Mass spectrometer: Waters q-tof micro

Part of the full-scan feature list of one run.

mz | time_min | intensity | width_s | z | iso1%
875.722 | 6.60 | 2.5e3 | 6 | - | -
668.622 | 6.60 | 1.8e3 | 2 | 1 | 48
566.555 | 6.60 | 2.5e3 | 1 | - | -
699.589 | 6.60 | 2.4e3 | 3 | 1 | 60
226.952 | 6.60 | 1.7e3 | 13 | - | -
812.678 | 6.60 | 1.6e3 | 2 | 1 | 60
651.654 | 6.60 | 1.5e3 | 2 | - | -
690.552 | 6.60 | 1.5e3 | 2 | - | -
694.636 | 6.60 | 1.3e3 | 3 | 1 | 45
791.615 | 6.61 | 4.0e3 | 3 | 1 | 49
760.636 | 6.61 | 4.0e3 | 3 | 1 | 53
673.578 | 6.61 | 3.4e3 | 3 | - | -
807.588 | 6.61 | 2.9e3 | 3 | - | -
826.711 | 6.61 | 1.3e3 | 3 | - | -
607.567 | 6.61 | 5.2e3 | 2 | - | -
786.657 | 6.61 | 4.2e3 | 3 | 1 | 60
673.614 | 6.61 | 1.8e3 | 3 | - | -
565.557 | 6.61 | 9.8e3 | 2 | 1 | 42
313.274 | 6.61 | 5.6e3 | 2 | 1 | 17
583.567 | 6.62 | 6.2e3 | 2 | 1 | 39
765.602 | 6.62 | 3.3e3 | 2 | 1 | 50
925.744 | 6.62 | 3.2e3 | 6 | - | -
1188.111 | 6.62 | 3.1e3 | 2 | 1 | 65
781.573 | 6.62 | 2.9e3 | 2 | 1 | 63
621.522 | 6.62 | 7.4e3 | 2 | 1 | 46
708.511 | 6.62 | 2.9e3 | 19 | - | -
664.458 | 6.62 | 2.3e3 | 15 | - | -
782.572 | 6.62 | 1.9e3 | 2 | 1 | 39
949.737 | 6.62 | 1.6e3 | 1 | - | -
608.567 | 6.62 | 1.5e3 | 2 | - | -
1026.791 | 6.62 | 3.0e3 | 3 | 1 | 66
924.742 | 6.63 | 7.0e3 | 5 | - | -
656.626 | 6.63 | 1.5e3 | 2 | - | -
668.615 | 6.63 | 1.3e3 | 2 | - | -
722.509 | 6.63 | 1.7e3 | 7 | - | -
690.558 | 6.63 | 1.3e3 | 2 | - | -
1078.822 | 6.64 | 3.3e3 | 3 | 1 | 65
642.604 | 6.64 | 1.3e3 | 3 | - | -
663.532 | 6.64 | 4.1e3 | 4 | 1 | 39
648.559 | 6.64 | 1.9e3 | 4 | - | -
673.565 | 6.64 | 1.9e3 | 3 | - | -
674.574 | 6.64 | 1.7e3 | 2 | - | -
868.676 | 6.64 | 5.6e3 | 2 | 1 | 48
790.564 | 6.64 | 2.0e3 | 4 | - | -
936.668 | 6.64 | 1.6e3 | 3 | 1 | 75
874.718 | 6.65 | 1.0e4 | 6 | - | -
950.756 | 6.65 | 4.7e3 | 4 | 1 | 59
869.729 | 6.65 | 2.0e3 | 2 | - | -
894.694 | 6.66 | 5.8e3 | 3 | - | -
686.640 | 6.66 | 1.6e3 | 2 | - | -
1052.805 | 6.66 | 8.3e3 | 3 | 1 | 73
664.658 | 6.66 | 1.8e3 | 2 | 1 | 41
833.699 | 6.66 | 1.8e3 | 3 | - | -
721.512 | 6.67 | 3.3e3 | 2 | - | -
689.565 | 6.67 | 2.2e3 | 2 | - | -
664.450 | 6.67 | 1.7e3 | 1 | - | -
832.696 | 6.68 | 3.0e3 | 2 | - | -
664.471 | 6.68 | 2.0e3 | 1 | - | -
833.591 | 6.68 | 1.3e3 | 5 | - | -
684.612 | 6.68 | 3.3e3 | 4 | 1 | 59
634.649 | 6.68 | 2.6e3 | 2 | 1 | 51
705.543 | 6.68 | 3.2e3 | 4 | 1 | 45
817.619 | 6.68 | 1.5e3 | 3 | 1 | 55
736.644 | 6.69 | 8.2e3 | 6 | 1 | 59
731.558 | 6.69 | 8.4e3 | 3 | 1 | 56
708.504 | 6.69 | 2.1e3 | 1 | - | -
778.667 | 6.69 | 1.6e3 | 2 | 1 | 24
751.649 | 6.69 | 1.4e3 | 3 | - | -
882.727 | 6.69 | 1.3e3 | 4 | 1 | 66
757.574 | 6.69 | 9.5e3 | 4 | 1 | 46
741.600 | 6.69 | 5.6e3 | 6 | 1 | 51
716.589 | 6.69 | 2.9e3 | 3 | 1 | 33
664.455 | 6.69 | 2.4e3 | 5 | - | -
710.629 | 6.70 | 9.3e3 | 3 | 1 | 55
1024.771 | 6.70 | 2.3e3 | 2 | 1 | 54
777.676 | 6.70 | 2.1e3 | 3 | - | -
865.712 | 6.70 | 1.5e3 | 3 | - | -
856.678 | 6.71 | 2.7e3 | 3 | - | -
900.728 | 6.71 | 1.7e3 | 3 | 1 | 30
818.696 | 6.71 | 2.4e3 | 3 | - | -
734.713 | 6.71 | 1.8e3 | 3 | 1 | 50
856.667 | 6.71 | 1.5e3 | 2 | - | -
658.647 | 6.71 | 3.9e3 | 3 | 1 | 60
638.644 | 6.71 | 3.1e3 | 3 | - | -
660.627 | 6.71 | 3.0e3 | 2 | 1 | 54
676.656 | 6.71 | 2.6e3 | 3 | 1 | 44
714.616 | 6.72 | 3.5e3 | 3 | - | -
722.519 | 6.72 | 1.8e3 | 2 | - | -
698.642 | 6.72 | 6.5e3 | 3 | - | -
701.409 | 6.72 | 1.3e3 | 4 | - | -
732.554 | 6.72 | 1.9e3 | 3 | - | -
819.695 | 6.72 | 1.8e3 | 3 | - | -
676.604 | 6.72 | 1.7e3 | 1 | - | -
879.814 | 6.73 | 1.8e3 | 2 | - | -
760.582 | 6.73 | 1.6e3 | 11 | - | -
639.644 | 6.73 | 1.5e3 | 2 | - | -
783.590 | 6.73 | 3.6e3 | 3 | 1 | 47
1078.816 | 6.73 | 2.0e3 | 2 | 1 | 71
950.748 | 6.75 | 1.6e3 | 3 | 1 | 54
762.658 | 6.75 | 3.6e3 | 4 | - | -
